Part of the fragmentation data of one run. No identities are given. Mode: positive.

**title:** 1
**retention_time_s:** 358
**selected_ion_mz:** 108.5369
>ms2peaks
89.5060 | 3005;
90.5226 | 3300;
95.5110 | 3200;
96.0090 | 3496;
98.5131 | 9999;
99.5849 | 1330;
100.2626 | 2118
$$$$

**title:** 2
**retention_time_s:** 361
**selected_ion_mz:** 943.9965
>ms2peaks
216.0737 | 2741;
265.8859 | 3037;
330.9083 | 2444;
334.1564 | 3332;
357.1494 | 3186;
420.9345 | 3703;
458.0508 | 2519;
510.7942 | 3332;
529.3309 | 4519;
560.9644 | 2519;
573.7015 | 2148;
596.1582 | 4221;
604.7756 | 741;
640.8092 | 2815;
713.9684 | 2148;
719.2208 | 2519;
744.7459 | 3110;
751.6736 | 3554;
756.6033 | 3999;
760.6606 | 2666;
766.7806 | 1999;
773.6660 | 3925;
780.6377 | 1037;
796.8339 | 1407;
800.0695 | 1260;
816.0164 | 444;
836.0361 | 1333;
851.5466 | 1852;
865.8771 | 666;
886.4129 | 3332;
923.0233 | 5703;
923.9174 | 1185;
927.3588 | 1555;
928.0369 | 1629;
932.4207 | 2074;
943.9964 | 9999
$$$$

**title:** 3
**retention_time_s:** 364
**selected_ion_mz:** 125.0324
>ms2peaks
92.9982 | 4192;
93.2035 | 3063;
93.8013 | 6126;
101.5286 | 9999
$$$$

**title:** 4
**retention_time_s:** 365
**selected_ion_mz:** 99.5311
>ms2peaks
94.5247 | 4758;
97.0246 | 4758;
99.5311 | 9999
$$$$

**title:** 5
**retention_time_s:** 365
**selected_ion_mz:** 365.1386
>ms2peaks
158.9594 | 5692;
180.9991 | 7916;
187.1103 | 4304;
205.0550 | 3609;
220.8807 | 5278;
220.9457 | 9443;
226.9460 | 6112;
236.9732 | 6390;
239.7508 | 1528;
248.8859 | 3748;
267.8636 | 833;
302.8941 | 5834;
306.1376 | 5414;
326.9423 | 9999;
363.1023 | 4582
$$$$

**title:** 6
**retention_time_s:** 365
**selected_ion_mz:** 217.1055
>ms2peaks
80.9490 | 3481;
82.9429 | 3125;
97.9786 | 536;
151.9357 | 5087;
161.0112 | 3481;
171.1372 | 4553;
176.1272 | 5000;
183.1073 | 5000;
184.1256 | 4284;
191.0932 | 6249;
217.1087 | 9999
$$$$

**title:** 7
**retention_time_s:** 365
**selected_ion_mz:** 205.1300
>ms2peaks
105.0317 | 3889;
134.0650 | 1296;
159.0672 | 4074;
164.1238 | 6664;
165.1091 | 5000;
166.0446 | 555;
177.0175 | 3518;
187.0054 | 4814;
205.1293 | 9999
$$$$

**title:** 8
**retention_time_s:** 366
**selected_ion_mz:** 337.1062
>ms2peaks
128.8999 | 950;
220.0454 | 537;
249.1714 | 1983;
279.1895 | 2066;
303.0394 | 372;
322.8752 | 1817;
331.2229 | 1488;
337.1079 | 9999
$$$$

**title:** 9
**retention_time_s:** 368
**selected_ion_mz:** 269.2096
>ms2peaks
100.0955 | 2219;
121.0995 | 1897;
139.1135 | 1800;
205.1234 | 1800;
225.2363 | 1061;
227.1288 | 1511;
229.1316 | 1608;
234.8847 | 2186;
246.0714 | 1511;
251.2374 | 2186;
269.2082 | 9999
$$$$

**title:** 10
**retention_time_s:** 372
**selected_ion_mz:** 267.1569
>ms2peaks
104.0499 | 2946;
109.0982 | 4960;
155.0438 | 3952;
161.0996 | 2170;
212.1467 | 9999;
220.9280 | 5039;
223.0250 | 3952;
226.0007 | 6821;
267.1534 | 4729
$$$$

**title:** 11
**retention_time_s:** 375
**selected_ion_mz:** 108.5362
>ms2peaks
87.0036 | 9999;
90.9450 | 4057;
98.0149 | 4638;
98.8682 | 1666
$$$$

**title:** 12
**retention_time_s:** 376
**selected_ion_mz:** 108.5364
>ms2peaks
96.0091 | 9999;
98.0102 | 4941;
98.9591 | 1954;
101.0505 | 1723
$$$$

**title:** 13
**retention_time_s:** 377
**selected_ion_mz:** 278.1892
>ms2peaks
179.0840 | 9999;
191.0886 | 8934;
194.0313 | 3616;
212.8684 | 1915;
234.1389 | 8508;
261.1423 | 9361
$$$$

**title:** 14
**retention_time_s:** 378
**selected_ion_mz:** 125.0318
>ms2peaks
75.9421 | 3144;
101.0265 | 4516;
107.9736 | 3466;
125.0315 | 9999
$$$$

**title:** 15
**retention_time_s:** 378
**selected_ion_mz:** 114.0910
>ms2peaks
96.0851 | 1550;
114.0911 | 9999
$$$$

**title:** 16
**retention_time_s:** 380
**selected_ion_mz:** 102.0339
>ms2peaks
79.0177 | 9999;
88.0233 | 9906;
97.0284 | 6205;
97.0667 | 2500;
100.0379 | 5000
$$$$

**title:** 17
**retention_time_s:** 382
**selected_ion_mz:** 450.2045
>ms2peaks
119.0838 | 9999;
121.0188 | 3017;
188.8523 | 1538;
200.9569 | 3669;
225.1561 | 2900;
230.9259 | 2425;
231.9784 | 2663;
249.1467 | 2839;
254.8999 | 2425;
264.8371 | 1835;
267.0871 | 947;
292.9511 | 3017;
296.1343 | 2839;
305.1339 | 2012;
330.8257 | 1656;
331.2163 | 3017;
332.1830 | 2900;
332.8645 | 2425;
338.1809 | 1479;
349.1369 | 1301;
369.3153 | 2425;
383.2122 | 2190;
389.8879 | 2663;
404.8868 | 473;
404.9228 | 1479;
433.1858 | 3137;
434.1893 | 5444;
435.1759 | 2248
$$$$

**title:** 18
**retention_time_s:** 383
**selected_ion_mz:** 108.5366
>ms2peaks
86.0439 | 723;
87.0030 | 9999;
106.1124 | 2651
$$$$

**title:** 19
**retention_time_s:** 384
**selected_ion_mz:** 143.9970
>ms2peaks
88.0220 | 4890;
102.0321 | 2043;
102.9721 | 2481;
111.0369 | 9999;
121.9685 | 4890;
122.0180 | 4087
$$$$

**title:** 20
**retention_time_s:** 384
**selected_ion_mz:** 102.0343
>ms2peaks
79.0180 | 3315;
88.0231 | 9999;
88.5233 | 3535;
89.7244 | 1160;
90.5258 | 9394;
97.0306 | 3867;
97.6759 | 663;
99.5305 | 9115;
99.7121 | 829
$$$$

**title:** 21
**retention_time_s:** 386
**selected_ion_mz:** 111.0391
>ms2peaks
74.9320 | 2486;
79.0182 | 4602;
87.0036 | 3650;
88.0217 | 9999;
96.0071 | 1958;
96.9287 | 2010;
97.0423 | 3069;
99.0125 | 2697;
105.0093 | 900;
108.0170 | 2751
$$$$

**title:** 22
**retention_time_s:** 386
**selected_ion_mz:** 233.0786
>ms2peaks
144.9772 | 3750;
146.1405 | 1484;
173.0358 | 4531;
196.9218 | 2968;
210.1276 | 2578;
210.9612 | 3515;
216.1234 | 1328;
219.1323 | 4375;
233.0794 | 9999
$$$$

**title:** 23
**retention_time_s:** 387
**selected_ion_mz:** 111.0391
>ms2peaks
76.9293 | 4323;
87.0055 | 4433;
88.0041 | 3405;
88.0241 | 9999;
97.0031 | 2541;
97.0275 | 7944;
98.9591 | 2649;
99.0138 | 3134;
101.0464 | 1514;
105.0174 | 3405;
109.0359 | 2378
$$$$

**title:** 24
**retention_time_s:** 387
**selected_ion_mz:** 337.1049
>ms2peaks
82.9465 | 3757;
163.1473 | 2265;
165.0317 | 3481;
191.0878 | 3923;
257.1164 | 2044;
262.0585 | 2375;
262.0875 | 1105;
286.8849 | 2209;
312.9895 | 2320;
319.0999 | 1271;
333.6514 | 1767;
335.1247 | 2651;
337.1035 | 9999
$$$$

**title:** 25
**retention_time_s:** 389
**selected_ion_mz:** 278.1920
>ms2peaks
82.9411 | 2624;
87.0777 | 1702;
89.0627 | 3546;
149.0248 | 9999;
149.0749 | 3688;
191.0932 | 2694;
193.1654 | 426;
202.0147 | 3119;
205.0835 | 3475;
223.0959 | 4042;
233.1299 | 1985;
234.1296 | 6026;
236.1446 | 3263;
242.9999 | 3405;
259.9324 | 922;
261.2449 | 2270
$$$$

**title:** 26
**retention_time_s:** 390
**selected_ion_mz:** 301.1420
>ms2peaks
114.9321 | 1467;
237.9198 | 1766;
240.9096 | 748;
243.7660 | 1227;
243.9398 | 839;
246.9453 | 958;
250.9444 | 1527;
299.2069 | 1556;
301.1450 | 9999
$$$$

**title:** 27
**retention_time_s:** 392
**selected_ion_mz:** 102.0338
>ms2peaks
79.0165 | 3589;
82.0204 | 2307;
88.0237 | 9999
$$$$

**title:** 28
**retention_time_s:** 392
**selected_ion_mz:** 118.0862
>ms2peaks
117.0969 | 1809;
118.0857 | 9999
$$$$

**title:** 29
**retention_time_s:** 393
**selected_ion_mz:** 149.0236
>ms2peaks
105.0317 | 2680;
113.9602 | 2062;
130.9665 | 2680;
149.0246 | 9999
$$$$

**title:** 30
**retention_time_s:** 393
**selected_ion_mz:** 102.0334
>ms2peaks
79.0182 | 6098;
88.0232 | 9999;
91.0274 | 3449;
97.0297 | 7450;
100.0338 | 3149
$$$$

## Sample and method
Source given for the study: Homo sapiens
MS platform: maXis
Preparation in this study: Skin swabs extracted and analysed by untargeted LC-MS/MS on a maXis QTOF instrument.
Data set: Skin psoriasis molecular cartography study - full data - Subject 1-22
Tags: Skin, Psoriasis
Accession: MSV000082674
